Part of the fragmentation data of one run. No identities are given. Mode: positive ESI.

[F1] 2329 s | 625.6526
MZ,RelativeIntensity
312.336,0.512
313.356,1.000
314.349,0.472
369.293,0.030
442.973,0.024
541.362,0.023
551.485,0.026
565.521,0.061
567.510,0.037
569.407,0.048
593.582,0.023
607.515,0.122
608.449,0.077
617.208,0.029

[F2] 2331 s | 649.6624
MZ,RelativeIntensity
312.330,1.000
461.298,0.054
477.442,0.057
533.250,0.055
561.441,0.067
564.374,0.062
573.563,0.061
575.609,0.073
589.512,0.114
591.700,0.128
592.838,0.083
593.563,0.057
631.597,0.475
632.658,0.260

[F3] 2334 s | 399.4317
MZ,RelativeIntensity
111.093,0.053
129.029,0.128
199.113,0.113
231.213,0.142
241.245,0.038
255.186,1.000
269.256,0.033
273.228,0.294
299.191,0.736
300.022,0.030
311.330,0.049
339.312,0.056
381.410,0.451
382.351,0.055

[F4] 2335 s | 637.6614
MZ,RelativeIntensity
120.944,0.057
133.086,0.075
176.862,0.065
184.073,0.078
239.029,0.061
350.209,0.068
382.378,0.058
393.086,0.145
419.972,0.067
435.916,0.066
525.182,0.279
528.393,0.066
581.243,1.000
617.082,0.075

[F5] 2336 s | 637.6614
MZ,RelativeIntensity
312.388,0.200
326.340,1.000
327.076,0.016
505.458,0.022
553.357,0.018
577.481,0.035
578.405,0.015
579.321,0.041
581.387,0.272
582.397,0.052
619.491,0.078
620.474,0.062
628.939,0.024
629.556,0.018

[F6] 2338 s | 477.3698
MZ,RelativeIntensity
123.102,0.056
401.462,0.088
403.336,0.069
417.464,0.161
419.466,0.151
421.488,0.087
431.500,0.070
433.333,0.069
435.479,0.054
441.528,0.107
447.526,0.068
458.894,0.158
459.540,1.000
460.397,0.479

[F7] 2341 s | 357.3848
MZ,RelativeIntensity
115.083,0.133
133.064,0.085
227.026,0.075
245.194,0.450
269.158,0.101
273.287,0.070
283.234,0.204
301.359,0.117
312.342,1.000
322.247,0.081
325.248,0.103
329.406,0.122
339.188,0.583
340.314,0.282

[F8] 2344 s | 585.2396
MZ,RelativeIntensity
211.149,0.202
340.026,0.155
371.273,0.010
525.420,0.011
529.510,0.013
565.723,0.012
566.818,0.079
568.177,1.000
569.027,0.014

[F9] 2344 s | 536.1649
MZ,RelativeIntensity
149.045,0.517
167.056,0.155
221.084,0.102
223.064,0.094
225.043,0.037
239.095,0.063
281.051,0.567
299.062,1.000
326.966,0.041
341.018,0.073
344.977,0.209
359.029,0.170
415.037,0.455
503.109,0.027

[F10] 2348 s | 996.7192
MZ,RelativeIntensity
227.213,0.667
255.226,1.000
256.117,0.017
271.254,0.025
299.330,0.023
359.436,0.026
487.512,0.030
515.540,0.033
531.419,0.026
559.737,0.029
575.505,0.018
769.556,0.022
911.579,0.018
979.711,0.230

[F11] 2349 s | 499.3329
MZ,RelativeIntensity
387.209,0.132
443.271,1.000
499.334,0.161

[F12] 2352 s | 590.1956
MZ,RelativeIntensity
291.353,0.030
529.753,0.055
530.538,0.073
531.627,0.075
532.549,0.052
546.609,0.043
548.195,0.029
554.614,0.044
555.588,0.050
558.564,0.036
571.583,0.140
572.590,0.312
573.503,1.000
574.187,0.034

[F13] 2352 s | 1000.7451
MZ,RelativeIntensity
133.086,0.023
227.201,0.945
255.232,1.000
271.227,0.015
299.258,0.016
1000.757,0.011

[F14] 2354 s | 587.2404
MZ,RelativeIntensity
211.171,0.098
212.198,0.036
340.175,0.029
341.176,0.036
342.029,0.064
457.330,0.025
499.379,0.026
502.072,0.027
513.481,0.029
527.066,0.080
529.390,0.061
551.432,0.027
568.460,0.066
570.039,1.000

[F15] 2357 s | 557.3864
MZ,RelativeIntensity
427.271,0.101
472.420,0.124
483.527,0.094
495.010,0.129
497.449,0.237
499.453,0.249
501.377,0.733
521.583,0.091
522.550,0.223
525.529,0.108
538.749,0.273
539.569,1.000
540.502,0.409
549.077,0.280

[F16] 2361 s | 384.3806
MZ,RelativeIntensity
123.152,0.033
267.324,0.028
310.373,0.043
323.398,1.000
324.226,0.108
325.125,0.049
326.356,0.057
328.351,0.048
329.264,0.029
340.394,0.033
348.236,0.032
349.394,0.075
366.417,0.763
367.452,0.575

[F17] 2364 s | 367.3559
MZ,RelativeIntensity
227.187,0.058
241.205,0.052
255.277,0.070
265.221,0.053
269.314,0.097
283.329,0.077
293.303,0.065
307.186,0.089
311.307,0.076
321.293,0.063
331.312,0.209
335.311,0.073
349.318,1.000
350.381,0.089

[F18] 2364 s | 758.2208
MZ,RelativeIntensity
149.045,0.231
167.055,0.078
184.073,1.000
221.084,0.157
225.043,0.128
239.095,0.111
281.051,0.283
299.062,0.536
341.018,0.166
355.070,0.256
359.029,0.314
415.037,0.310
429.089,0.159
503.105,0.063

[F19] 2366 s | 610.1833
MZ,RelativeIntensity
149.045,0.153
167.055,0.049
221.084,0.244
225.043,0.027
239.095,0.166
266.999,0.028
281.051,0.125
285.010,0.275
299.062,0.220
344.976,0.051
355.070,1.000
400.985,0.107
415.037,0.099
418.995,0.079

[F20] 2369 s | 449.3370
MZ,RelativeIntensity
147.080,0.039
151.141,0.044
165.071,0.106
183.191,0.065
267.156,0.033
377.409,0.039
389.286,0.109
393.383,0.063
403.427,0.061
405.494,0.033
413.480,0.074
431.442,1.000
432.450,0.123
433.232,0.057

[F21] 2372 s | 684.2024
MZ,RelativeIntensity
149.045,0.440
167.055,0.140
221.084,0.332
223.064,0.067
225.043,0.383
239.095,0.219
281.051,0.109
285.010,0.389
299.061,0.201
341.018,0.466
355.070,0.273
359.029,1.000
400.985,0.119
418.995,0.093

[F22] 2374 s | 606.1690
MZ,RelativeIntensity
309.290,0.070
321.329,0.099
521.279,0.093
531.580,0.145
545.666,0.077
546.652,0.163
548.575,0.119
549.453,0.068
560.624,0.079
561.613,0.068
569.472,0.074
570.683,0.079
587.587,0.538
588.591,1.000

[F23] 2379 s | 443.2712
MZ,RelativeIntensity
275.326,0.025
311.275,0.028
324.383,0.027
331.234,0.049
358.336,0.052
359.194,0.021
369.309,0.023
383.291,0.076
385.340,0.026
387.215,1.000
388.317,0.045
399.214,0.024
425.471,0.123
426.341,0.077

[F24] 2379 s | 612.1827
MZ,RelativeIntensity
149.045,0.664
221.084,0.623
223.081,0.250
239.095,0.437
285.010,0.966
286.010,0.398
287.007,0.771
299.061,0.438
301.059,0.379
355.070,0.719
356.070,0.401
357.067,1.000
402.983,0.331
420.992,0.265

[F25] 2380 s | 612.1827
MZ,RelativeIntensity
221.130,0.068
223.162,0.027
281.115,0.040
283.190,0.050
355.129,0.529
356.122,0.419
357.126,1.000
371.247,0.040
373.154,0.063
554.610,0.023
579.256,0.110
593.616,0.035
594.580,0.069
595.475,0.097

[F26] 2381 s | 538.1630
MZ,RelativeIntensity
149.045,0.724
151.042,0.197
167.055,0.232
281.051,0.476
282.051,0.194
283.049,0.521
299.062,0.826
300.062,0.366
301.059,1.000
343.015,0.116
344.975,0.116
346.974,0.290
361.026,0.204
417.035,0.767

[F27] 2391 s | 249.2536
MZ,RelativeIntensity
118.141,0.272
123.112,0.011
132.119,1.000
161.156,0.014
175.137,0.011
176.174,0.015
189.149,0.016
191.205,0.012
203.185,0.012
207.228,0.010
231.206,0.104
232.264,0.012

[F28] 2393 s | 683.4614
MZ,RelativeIntensity
221.087,0.044
341.075,0.117
355.077,0.156
427.409,0.033
429.086,1.000
445.188,0.034
552.725,0.186
563.411,0.033
607.438,0.034
623.485,0.037
624.564,0.065
625.614,0.039
665.584,0.196
666.471,0.176

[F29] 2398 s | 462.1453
MZ,RelativeIntensity
106.901,0.572
109.102,0.554
123.081,0.714
123.116,0.642
125.832,0.600
136.078,0.562
142.912,0.464
152.991,0.407
243.942,0.441
322.313,0.706
359.031,1.000
375.203,0.585
391.250,0.578
444.389,0.816

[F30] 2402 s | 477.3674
MZ,RelativeIntensity
255.156,0.058
351.415,0.075
403.388,0.080
415.501,0.059
417.331,0.109
418.804,0.065
419.454,0.078
431.398,0.069
433.282,0.060
435.524,0.055
441.433,0.113
459.430,1.000
460.382,0.302
469.071,0.066

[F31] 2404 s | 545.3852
MZ,RelativeIntensity
357.253,0.096
457.340,0.101
461.190,0.108
471.428,0.255
485.261,0.172
487.363,0.236
489.427,0.369
500.384,0.182
501.317,0.091
509.551,0.145
510.330,0.095
526.427,0.112
527.445,1.000
528.372,0.376

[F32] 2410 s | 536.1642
MZ,RelativeIntensity
149.045,0.518
167.056,0.158
221.084,0.099
223.064,0.100
225.043,0.035
239.095,0.068
281.051,0.590
299.062,1.000
326.966,0.036
341.018,0.074
344.977,0.208
359.029,0.167
415.037,0.474
503.106,0.026

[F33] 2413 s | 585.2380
MZ,RelativeIntensity
211.227,0.134
340.027,0.090
371.276,0.133
472.494,0.073
511.379,0.069
525.326,0.075
526.500,0.079
527.473,0.095
549.250,0.061
552.506,0.257
553.606,0.142
566.828,0.280
567.703,0.757
568.323,1.000

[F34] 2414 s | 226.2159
MZ,RelativeIntensity
86.116,0.176
100.077,0.150
122.154,0.032
127.148,0.038
136.121,0.043
141.163,0.141
150.119,0.168
166.086,0.387
167.107,1.000
169.136,0.034
184.078,0.050
190.198,0.033
208.088,0.325
209.217,0.130

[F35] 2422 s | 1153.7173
MZ,RelativeIntensity
265.120,1.000
520.758,0.733
659.665,0.400
763.667,0.394
819.744,0.658
865.244,0.455
874.132,0.395
1066.797,0.611
1074.664,0.622
1090.662,0.636
1095.637,0.527
1131.974,0.662
1136.333,0.561
1149.078,0.294

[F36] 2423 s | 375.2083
MZ,RelativeIntensity
123.145,0.018
149.111,0.017
191.128,0.013
263.157,0.036
265.246,0.012
279.270,0.011
287.232,0.012
317.221,0.013
319.181,1.000
320.184,0.024
347.344,0.015
357.373,0.124
358.287,0.023
359.149,0.034

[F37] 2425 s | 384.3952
MZ,RelativeIntensity
149.193,0.025
154.194,0.031
297.264,0.028
299.044,0.044
312.385,0.114
323.367,1.000
324.237,0.121
327.276,0.023
339.296,0.024
342.701,0.025
348.253,0.042
349.418,0.027
366.440,0.309
367.350,0.439

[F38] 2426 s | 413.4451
MZ,RelativeIntensity
111.044,0.123
129.054,0.073
158.107,0.031
171.005,0.108
189.016,0.250
191.880,0.033
278.745,0.033
280.161,0.036
281.083,0.033
301.142,1.000
302.145,0.104
310.298,0.043
323.755,0.037
339.765,0.030

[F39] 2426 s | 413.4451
MZ,RelativeIntensity
255.188,0.309
269.276,0.348
273.227,0.183
287.273,0.130
301.125,0.468
324.992,0.210
353.139,0.219
355.301,0.130
357.315,0.138
366.444,0.278
367.402,0.138
377.379,0.134
395.266,1.000
396.304,0.251

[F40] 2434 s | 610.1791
MZ,RelativeIntensity
149.045,0.215
167.056,0.080
221.084,0.281
225.043,0.031
239.095,0.206
266.999,0.038
281.051,0.152
285.010,0.430
299.062,0.262
344.977,0.077
355.070,1.000
400.985,0.140
415.037,0.101
418.996,0.101

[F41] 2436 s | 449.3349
MZ,RelativeIntensity
165.166,0.050
290.835,0.048
295.275,0.070
309.271,0.059
361.400,0.070
365.416,0.056
389.349,0.089
391.452,0.120
393.429,0.081
403.467,0.058
417.396,0.087
431.426,1.000
432.322,0.131
433.126,0.174

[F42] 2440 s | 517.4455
MZ,RelativeIntensity
251.167,0.020
363.333,0.159
405.322,1.000
406.215,0.021
445.422,0.048
461.408,0.011
499.481,0.022
500.432,0.011
502.465,0.135

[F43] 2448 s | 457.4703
MZ,RelativeIntensity
170.071,0.010
210.103,0.020
211.110,0.023
231.092,0.011
246.103,1.000
247.110,0.194
296.332,0.010
337.144,0.022
352.169,0.032
372.167,0.011
401.190,0.037
440.186,0.082
441.191,0.027
442.188,0.080

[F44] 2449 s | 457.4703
MZ,RelativeIntensity
229.199,0.094
245.257,0.097
246.106,1.000
247.204,0.199
325.284,0.143
352.284,0.343
357.305,0.103
372.357,0.134
373.195,0.096
397.317,0.135
401.277,0.476
439.367,0.918
440.254,0.577
441.160,0.252

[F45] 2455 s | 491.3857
MZ,RelativeIntensity
379.354,0.050
403.308,0.058
407.237,0.043
417.332,0.092
431.259,0.204
433.429,0.217
434.441,0.066
435.429,0.121
455.500,0.109
456.262,0.041
459.452,0.038
473.459,1.000
474.395,0.146
482.947,0.045

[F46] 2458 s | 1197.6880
MZ,RelativeIntensity
104.008,0.020
104.993,0.018
132.987,0.103
146.019,0.023
172.034,0.020
214.045,0.016
216.024,0.015
226.069,0.048
318.056,0.025
336.067,1.000
704.545,0.064
722.552,0.027
866.597,0.022
884.607,0.447

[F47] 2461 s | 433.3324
MZ,RelativeIntensity
95.086,0.023
97.101,0.017
98.985,1.000
100.988,0.013
109.101,0.019
123.117,0.025
149.024,0.187
208.953,0.131
210.951,0.200
212.947,0.020
320.920,0.020
322.918,0.013
377.188,0.012

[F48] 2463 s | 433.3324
MZ,RelativeIntensity
85.082,0.321
99.054,0.176
127.038,0.606
141.028,0.833
149.013,0.106
275.113,1.000
289.072,0.802
293.164,0.752
307.222,0.459
320.913,0.892
322.865,0.720
377.325,0.106
415.354,0.386
416.335,0.207

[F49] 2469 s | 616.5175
MZ,RelativeIntensity
357.023,0.117
359.155,0.176
455.012,0.124
475.471,0.121
476.426,0.169
518.485,0.166
531.382,0.119
555.905,0.125
558.602,0.450
572.438,0.098
581.620,0.132
598.477,1.000
599.448,0.977
607.766,0.203

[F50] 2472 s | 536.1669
MZ,RelativeIntensity
149.045,0.470
167.056,0.147
221.084,0.102
223.064,0.094
225.043,0.035
239.095,0.064
281.051,0.569
299.062,1.000
326.966,0.038
341.018,0.082
344.977,0.206
359.029,0.158
415.037,0.443
503.107,0.027

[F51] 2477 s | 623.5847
MZ,RelativeIntensity
269.241,0.098
286.197,1.000
337.310,0.799
339.310,0.749
393.407,0.075
535.476,0.076
547.565,0.309
549.506,0.104
563.492,0.150
565.484,0.072
567.524,0.072
605.560,0.314
606.487,0.209
615.046,0.095

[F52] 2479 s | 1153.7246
MZ,RelativeIntensity
548.180,0.445
667.490,0.399
741.853,0.472
807.029,0.399
833.610,0.376
888.820,0.382
999.883,0.406
1003.419,0.513
1093.862,1.000
1095.710,0.517
1101.126,0.421
1103.591,0.382
1124.142,0.381
1136.759,0.723

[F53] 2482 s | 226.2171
MZ,RelativeIntensity
86.074,0.214
100.107,0.164
123.094,0.064
136.129,0.041
141.146,0.060
150.181,0.203
155.201,0.042
166.082,0.502
167.092,1.000
169.197,0.046
180.102,0.086
184.147,0.052
208.211,0.398
209.088,0.145

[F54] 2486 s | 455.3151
MZ,RelativeIntensity
245.153,0.137
267.312,0.142
315.287,0.231
329.298,0.200
367.330,0.145
381.344,0.143
395.321,0.454
397.418,0.146
413.502,0.381
419.281,0.153
436.745,0.223
437.411,1.000
438.429,0.478
441.365,0.249

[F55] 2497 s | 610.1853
MZ,RelativeIntensity
149.045,0.157
167.056,0.048
221.084,0.241
225.043,0.024
239.095,0.168
266.999,0.031
281.051,0.117
285.010,0.287
299.062,0.221
344.976,0.043
355.070,1.000
400.985,0.101
415.037,0.095
418.996,0.073

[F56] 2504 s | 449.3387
MZ,RelativeIntensity
123.140,0.053
191.211,0.048
265.323,0.041
291.339,0.054
389.168,0.043
390.161,0.040
391.353,0.091
393.365,0.107
403.444,0.045
405.473,0.035
413.376,0.140
431.399,1.000
432.349,0.148
433.186,0.110

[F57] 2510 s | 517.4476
MZ,RelativeIntensity
251.217,0.023
331.387,0.021
356.410,0.022
363.343,0.169
405.341,1.000
406.367,0.033
443.364,0.026
445.507,0.040
459.427,0.029
461.425,0.046
473.261,0.027
499.467,0.161
500.472,0.049
502.487,0.135

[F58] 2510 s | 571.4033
MZ,RelativeIntensity
102.091,0.112
103.095,0.070
109.101,0.049
123.117,0.449
124.120,0.288
125.123,0.047
133.086,0.076
311.295,0.127
312.298,0.176
313.302,0.193
368.353,0.377
369.355,0.890
370.359,1.000
371.359,0.118

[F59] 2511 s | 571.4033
MZ,RelativeIntensity
325.273,0.094
371.336,0.438
441.290,0.173
483.494,0.089
500.075,0.096
511.231,0.408
512.308,0.117
513.419,0.187
527.441,0.150
535.626,0.143
539.611,0.089
553.362,1.000
554.409,0.778
563.211,0.614

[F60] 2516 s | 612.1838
MZ,RelativeIntensity
149.045,0.237
221.084,0.259
223.080,0.119
239.095,0.179
285.010,0.257
287.007,0.196
299.062,0.198
301.059,0.168
355.070,0.646
356.070,0.368
357.068,1.000
402.983,0.130
417.036,0.116
420.993,0.096

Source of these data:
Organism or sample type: Homo sapiens
Mass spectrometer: LTQ Orbitrap Velos
Preparation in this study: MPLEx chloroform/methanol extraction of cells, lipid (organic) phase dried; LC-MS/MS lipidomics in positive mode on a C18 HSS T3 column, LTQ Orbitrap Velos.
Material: primary lung fibroblasts
Method: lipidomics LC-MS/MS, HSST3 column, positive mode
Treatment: mock infection (control)
Time: 0 h
Title: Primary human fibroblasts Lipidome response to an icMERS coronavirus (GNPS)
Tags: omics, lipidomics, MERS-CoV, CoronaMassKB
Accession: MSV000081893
